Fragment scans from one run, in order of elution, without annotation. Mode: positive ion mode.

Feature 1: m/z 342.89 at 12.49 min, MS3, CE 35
(324.963,71) (324.301,64) (286.070,60) (268.369,52) (211.951,100)

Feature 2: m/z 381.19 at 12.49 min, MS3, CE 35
(219.211,100)

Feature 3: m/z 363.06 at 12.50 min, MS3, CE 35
(284.711,100) (272.631,90)

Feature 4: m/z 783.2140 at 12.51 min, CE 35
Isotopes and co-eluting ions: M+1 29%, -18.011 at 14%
(747.268,100) (683.458,81) (415.970,77) (241.956,28)

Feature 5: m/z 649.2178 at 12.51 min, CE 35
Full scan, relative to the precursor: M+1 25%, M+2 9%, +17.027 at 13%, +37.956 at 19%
(630.325,31) (613.584,9) (612.526,30) (600.181,4) (595.506,9) (576.618,7) (564.390,3) (558.277,2) (531.557,10) (487.013,58) (486.215,3) (469.196,12) (451.097,14) (396.998,4) (368.305,7) (325.034,100) (303.753,2) (289.157,8) (271.015,11) (204.259,4)

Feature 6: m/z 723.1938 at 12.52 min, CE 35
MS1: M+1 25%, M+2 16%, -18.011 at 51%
(692.781,13) (665.769,9) (550.950,9) (506.474,30) (464.990,19) (408.747,6) (381.296,100) (380.162,29) (359.197,5) (310.022,4)

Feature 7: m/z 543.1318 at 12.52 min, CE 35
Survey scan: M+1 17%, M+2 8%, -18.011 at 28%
(524.358,4) (381.077,100) (371.092,8) (363.175,17)

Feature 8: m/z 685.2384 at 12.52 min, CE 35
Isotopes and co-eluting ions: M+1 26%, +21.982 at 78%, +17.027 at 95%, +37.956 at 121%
(667.773,25) (667.109,63) (657.748,100) (649.206,73) (648.445,20) (623.497,19) (524.262,79) (523.062,51) (513.913,63) (504.919,35) (498.557,5) (487.871,15) (342.768,61) (325.064,27) (227.256,21)

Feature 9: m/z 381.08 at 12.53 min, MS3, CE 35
(363.613,100) (297.616,72) (237.154,90) (218.991,72) (217.837,58)

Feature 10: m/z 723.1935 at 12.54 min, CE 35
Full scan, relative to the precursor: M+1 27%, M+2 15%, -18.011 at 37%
(632.024,86) (560.547,73) (524.260,32) (506.119,23) (505.164,73) (421.965,73) (381.155,100) (336.938,19) (278.152,54)

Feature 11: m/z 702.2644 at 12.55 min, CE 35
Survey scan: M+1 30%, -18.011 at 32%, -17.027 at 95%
(666.924,17) (666.123,67) (647.876,22) (643.882,17) (623.460,80) (585.344,34) (558.201,13) (542.327,20) (540.108,100) (539.433,64) (522.972,32) (522.241,14) (503.534,13) (463.719,8) (456.358,18) (348.297,12)

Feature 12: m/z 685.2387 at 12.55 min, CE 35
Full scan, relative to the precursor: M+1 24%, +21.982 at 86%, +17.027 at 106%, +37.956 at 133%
(667.771,46) (666.638,100) (648.976,15) (533.331,18) (504.942,8) (486.988,28) (469.272,38) (468.341,22) (463.110,9) (432.371,25) (343.197,63)

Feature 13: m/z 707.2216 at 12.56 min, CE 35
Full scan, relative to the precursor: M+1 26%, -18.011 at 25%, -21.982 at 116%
(689.623,3) (647.335,5) (545.288,62) (544.172,82) (543.317,18) (535.627,45) (527.101,16) (526.206,23) (472.825,8) (383.342,2) (382.385,15) (381.238,3) (365.253,100) (363.805,10) (202.193,7)

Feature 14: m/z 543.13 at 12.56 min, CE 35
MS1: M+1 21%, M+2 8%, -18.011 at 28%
(525.372,6) (524.417,4) (516.329,7) (507.212,2) (381.105,100) (371.913,5) (370.800,10) (363.195,21)

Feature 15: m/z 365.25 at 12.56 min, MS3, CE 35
(347.110,100) (245.331,19) (202.978,98) (184.987,56)

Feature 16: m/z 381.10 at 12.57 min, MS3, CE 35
(218.969,100) (200.969,100)

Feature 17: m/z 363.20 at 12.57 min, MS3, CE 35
(249.222,100)

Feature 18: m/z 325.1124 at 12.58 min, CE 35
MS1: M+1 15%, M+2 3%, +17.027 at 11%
(307.164,11) (289.000,100) (271.000,29) (269.220,2) (268.269,4) (258.964,12) (258.240,3) (252.989,8) (247.028,3) (222.899,3) (216.928,3) (162.880,10) (127.012,3)

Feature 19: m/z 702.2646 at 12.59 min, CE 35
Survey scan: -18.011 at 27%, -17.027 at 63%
(683.994,25) (641.285,42) (612.185,70) (556.162,86) (540.344,90) (531.362,45) (530.563,84) (510.229,19) (504.122,38) (486.479,56) (450.269,100) (419.259,49) (395.101,17) (378.043,74) (370.689,18) (360.169,86) (324.750,13)

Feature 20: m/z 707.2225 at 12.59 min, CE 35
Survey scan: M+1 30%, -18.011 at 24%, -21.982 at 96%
(615.148,2) (596.730,6) (546.173,3) (545.362,6) (544.127,22) (543.208,3) (536.235,4) (535.562,9) (525.771,3) (509.087,2) (485.093,2) (446.223,7) (365.180,100) (364.279,11) (347.046,3) (346.106,2)

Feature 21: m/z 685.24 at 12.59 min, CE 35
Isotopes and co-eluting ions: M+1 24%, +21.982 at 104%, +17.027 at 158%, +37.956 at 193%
(667.097,37) (522.529,19) (514.224,17) (513.375,76) (505.996,16) (505.187,7) (486.232,10) (463.975,43) (436.652,25) (343.135,100) (326.239,73) (325.030,69) (306.820,39)

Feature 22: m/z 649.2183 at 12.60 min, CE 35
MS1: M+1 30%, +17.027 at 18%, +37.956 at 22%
(630.722,8) (612.157,17) (594.278,7) (576.579,24) (538.093,4) (504.297,22) (487.476,7) (486.650,31) (485.411,15) (478.007,24) (355.105,10) (324.897,100) (308.310,16) (271.092,7)

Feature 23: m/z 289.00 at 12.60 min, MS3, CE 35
(271.304,77) (270.698,93) (261.224,100) (253.166,24) (243.007,34) (241.053,30) (232.928,45) (225.182,29) (223.063,74) (214.795,9) (207.083,26) (199.162,45) (193.197,11) (189.222,14) (180.756,19) (162.609,5) (154.750,6) (126.931,7) (116.750,21)

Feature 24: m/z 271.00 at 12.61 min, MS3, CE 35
(253.126,78) (241.083,100) (235.061,12) (225.074,6) (217.261,10) (213.076,10) (193.132,6) (181.077,16) (178.946,5) (172.824,14) (160.825,6) (153.004,38) (150.774,25) (145.045,13) (134.999,25) (126.958,35) (111.086,12) (98.892,14) (97.009,5)

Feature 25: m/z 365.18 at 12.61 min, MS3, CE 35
(347.146,100) (318.340,10) (305.296,82) (283.041,17) (213.336,17) (202.963,68) (185.152,31)

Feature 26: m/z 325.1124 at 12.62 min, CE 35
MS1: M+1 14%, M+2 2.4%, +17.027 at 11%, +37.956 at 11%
(307.000,8) (288.850,100) (288.199,15) (271.003,24) (269.130,4) (268.168,17) (258.907,14) (258.117,3) (252.903,8) (247.114,3) (162.932,12) (144.843,6) (126.903,2)

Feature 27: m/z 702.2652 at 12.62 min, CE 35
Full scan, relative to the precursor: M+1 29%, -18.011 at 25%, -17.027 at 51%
(684.762,8) (656.482,5) (653.439,44) (583.043,11) (578.922,22) (540.018,100) (522.778,21) (503.574,47) (467.903,8) (449.937,9) (362.123,11) (360.144,52) (341.926,5) (324.746,14) (271.129,23) (206.115,38)

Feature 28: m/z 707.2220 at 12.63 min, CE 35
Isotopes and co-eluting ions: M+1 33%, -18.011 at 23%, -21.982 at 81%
(671.815,2) (545.318,17) (544.466,20) (543.404,11) (536.027,5) (527.205,2) (526.208,8) (525.172,6) (437.065,3) (396.775,3) (365.234,100) (364.405,8) (347.301,2) (336.943,2)

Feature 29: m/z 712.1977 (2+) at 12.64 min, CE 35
(738.999,26) (720.908,4) (703.027,2) (694.567,4) (693.248,5) (691.247,2) (673.201,4) (648.949,3) (619.025,2) (609.539,2) (544.353,2) (540.982,100) (539.903,13) (531.946,9) (459.776,8) (379.104,2) (370.233,22) (369.146,4) (360.620,5) (325.187,3) (289.239,6) (271.001,3)

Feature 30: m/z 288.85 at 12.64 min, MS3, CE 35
(278.092,8) (271.265,70) (258.191,13) (253.505,20) (252.840,100) (240.910,15) (229.062,15) (227.183,10) (224.961,6) (223.139,31) (211.026,16) (202.808,19) (198.827,5) (196.709,6) (182.861,19) (170.921,6) (155.091,13) (152.711,10) (144.822,10) (127.160,4) (116.999,8) (97.058,10)

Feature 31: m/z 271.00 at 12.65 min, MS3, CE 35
(253.108,100) (241.190,45) (235.055,12) (228.517,16) (224.997,27) (223.130,5) (213.064,5) (210.964,3) (207.113,3) (205.389,5) (197.177,4) (193.126,24) (189.138,11) (181.022,12) (162.860,5) (160.902,8) (151.056,7) (147.163,10) (144.782,3) (129.180,4) (126.922,33)

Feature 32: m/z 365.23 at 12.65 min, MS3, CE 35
(347.176,100) (203.038,37) (185.131,12) (94.936,4)

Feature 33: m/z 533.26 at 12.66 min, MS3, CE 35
(362.199,100) (353.252,5) (281.123,6) (272.140,5)

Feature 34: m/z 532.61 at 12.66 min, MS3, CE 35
(362.254,100) (281.139,5) (272.153,7)

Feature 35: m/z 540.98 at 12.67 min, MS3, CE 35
(516.911,14) (457.005,6) (371.597,10) (369.935,100) (368.922,10) (342.692,7) (325.038,42) (306.799,4) (270.794,4)

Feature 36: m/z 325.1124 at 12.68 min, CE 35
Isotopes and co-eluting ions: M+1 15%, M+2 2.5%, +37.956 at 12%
(307.108,8) (288.837,100) (270.965,21) (269.261,4) (268.155,13) (258.962,12) (258.213,4) (252.961,8) (247.006,3) (229.070,2) (216.954,3) (162.851,12) (144.841,7)

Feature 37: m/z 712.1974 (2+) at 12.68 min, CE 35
(739.050,21) (694.221,2) (541.725,2) (541.106,100) (540.280,24) (451.196,3) (370.325,5) (369.029,3) (325.110,6)

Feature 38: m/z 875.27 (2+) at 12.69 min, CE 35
(1748.665,51) (1744.400,25) (1726.696,42) (1724.393,20) (1721.679,26) (1718.542,30) (1709.833,39) (1699.708,25) (1698.505,22) (1645.483,23) (1409.651,29) (1396.368,52) (839.627,35) (829.765,100) (695.344,54) (563.471,51) (561.283,35) (553.206,37) (415.386,32)

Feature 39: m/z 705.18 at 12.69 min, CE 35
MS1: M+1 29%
(543.216,17) (533.391,100) (362.348,14)

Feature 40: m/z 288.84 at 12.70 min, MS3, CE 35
(270.959,100) (253.164,47) (252.465,11) (241.137,10) (207.097,22) (173.020,16) (169.159,12) (165.051,9) (145.153,13) (140.884,22) (128.562,13)

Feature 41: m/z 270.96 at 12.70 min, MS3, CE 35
(252.973,87) (241.141,100) (217.136,28) (205.389,7) (199.021,10) (195.058,12) (192.838,5) (183.282,12) (181.308,20) (173.035,31) (166.942,10) (160.761,7) (151.186,20) (145.052,29) (143.043,21) (127.104,22) (122.785,3) (110.918,4) (96.792,27)

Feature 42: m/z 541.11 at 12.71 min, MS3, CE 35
(521.290,3) (450.959,5) (397.162,13) (396.122,3) (385.300,3) (370.077,100) (361.297,3) (355.026,11) (352.034,13) (324.796,4) (288.990,10) (288.197,15) (276.700,7) (258.797,3)

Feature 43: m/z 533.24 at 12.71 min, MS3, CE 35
(362.216,100) (281.222,7) (271.981,7) (263.243,2)

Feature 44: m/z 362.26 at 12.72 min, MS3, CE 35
(353.163,12) (281.159,100) (272.070,69) (195.467,11) (191.118,5)

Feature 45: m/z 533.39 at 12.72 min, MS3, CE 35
(362.221,100) (281.041,10) (272.073,5)

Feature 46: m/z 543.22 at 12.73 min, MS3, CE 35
(525.019,4) (453.224,24) (381.078,100) (363.089,32)

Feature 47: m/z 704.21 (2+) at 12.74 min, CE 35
(738.874,3) (686.076,7) (543.263,2) (541.316,23) (533.088,100) (532.184,17) (370.411,3) (362.150,24)

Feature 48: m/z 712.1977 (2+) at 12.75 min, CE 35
(1297.683,2) (739.112,21) (738.015,2) (737.100,4) (694.388,4) (576.918,2) (541.027,100) (486.839,2) (370.090,7) (324.751,2)

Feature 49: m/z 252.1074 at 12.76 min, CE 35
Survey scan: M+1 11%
(234.102,100)

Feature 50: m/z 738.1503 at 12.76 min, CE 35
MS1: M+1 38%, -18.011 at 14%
(720.223,40) (710.356,37) (617.920,11) (576.496,24) (575.739,66) (565.949,14) (558.042,100) (539.842,22) (512.071,30) (485.892,16) (456.137,59) (455.164,48) (414.282,26) (396.105,78) (310.045,14) (293.989,26) (288.142,13) (276.270,13) (239.945,12) (234.176,7)

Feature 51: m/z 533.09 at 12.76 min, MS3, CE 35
(362.226,100) (281.104,10) (272.175,6)

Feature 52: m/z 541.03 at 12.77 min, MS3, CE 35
(469.054,22) (451.178,20) (396.931,36) (372.763,7) (370.150,100) (369.086,65) (325.274,10) (289.047,26) (280.100,9)

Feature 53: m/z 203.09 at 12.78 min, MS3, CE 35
(185.252,35) (142.863,100) (112.871,81)

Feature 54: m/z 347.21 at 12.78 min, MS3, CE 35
(329.282,16) (317.200,62) (287.259,62) (281.270,4) (259.185,20) (219.333,3) (203.100,55) (184.990,100)

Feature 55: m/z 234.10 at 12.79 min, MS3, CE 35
(216.002,100) (197.939,54) (168.014,9) (156.025,31)

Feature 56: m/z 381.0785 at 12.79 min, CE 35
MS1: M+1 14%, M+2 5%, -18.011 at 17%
(366.450,7) (363.198,64) (362.317,81) (354.859,2) (344.981,11) (338.415,15) (327.381,2) (317.286,5) (290.842,38) (290.116,25) (265.241,7) (219.061,100) (201.087,78)

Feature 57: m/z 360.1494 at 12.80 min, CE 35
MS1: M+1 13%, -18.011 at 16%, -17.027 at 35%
(351.718,2) (342.841,46) (342.075,32) (324.936,100) (324.113,15) (306.755,9) (288.978,11) (276.747,4) (198.022,5) (180.047,6) (162.898,3)

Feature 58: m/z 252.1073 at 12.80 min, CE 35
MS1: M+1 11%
(234.040,100)

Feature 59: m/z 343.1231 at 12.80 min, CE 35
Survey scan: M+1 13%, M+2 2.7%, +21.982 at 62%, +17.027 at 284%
(326.124,61) (325.117,100) (316.151,2) (307.949,5) (307.171,11) (290.054,19) (289.291,5) (283.233,5) (272.164,9) (263.011,2) (260.109,5) (246.968,2) (180.794,2) (162.925,8)

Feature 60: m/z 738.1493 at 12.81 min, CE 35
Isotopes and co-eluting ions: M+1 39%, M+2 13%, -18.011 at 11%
(702.507,15) (678.998,11) (660.610,9) (648.396,8) (630.451,18) (628.914,16) (576.900,7) (575.928,100) (566.612,22) (557.889,54) (539.872,10) (527.905,10) (500.770,8) (492.105,6) (485.924,14) (456.217,53) (441.169,11) (414.034,6) (396.029,40) (337.125,6) (306.020,7) (294.368,8)

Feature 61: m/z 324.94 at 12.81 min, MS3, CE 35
(307.043,9) (300.979,16) (288.799,100) (258.659,16) (252.726,15) (162.470,20) (144.792,9)

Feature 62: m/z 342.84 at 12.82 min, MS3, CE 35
(325.469,40) (324.303,62) (306.141,22) (267.929,10) (245.826,8) (225.974,18) (188.249,100) (180.063,10)

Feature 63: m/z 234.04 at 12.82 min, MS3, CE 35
(216.071,100) (198.024,67) (168.079,8) (156.036,30)

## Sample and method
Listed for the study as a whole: food metagenome, blank sample
Acquired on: LTQ-FT (Thermo Fisher Scientific)
Run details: food: Lactic acid bacteria beverages; organism: food metagenome
Project: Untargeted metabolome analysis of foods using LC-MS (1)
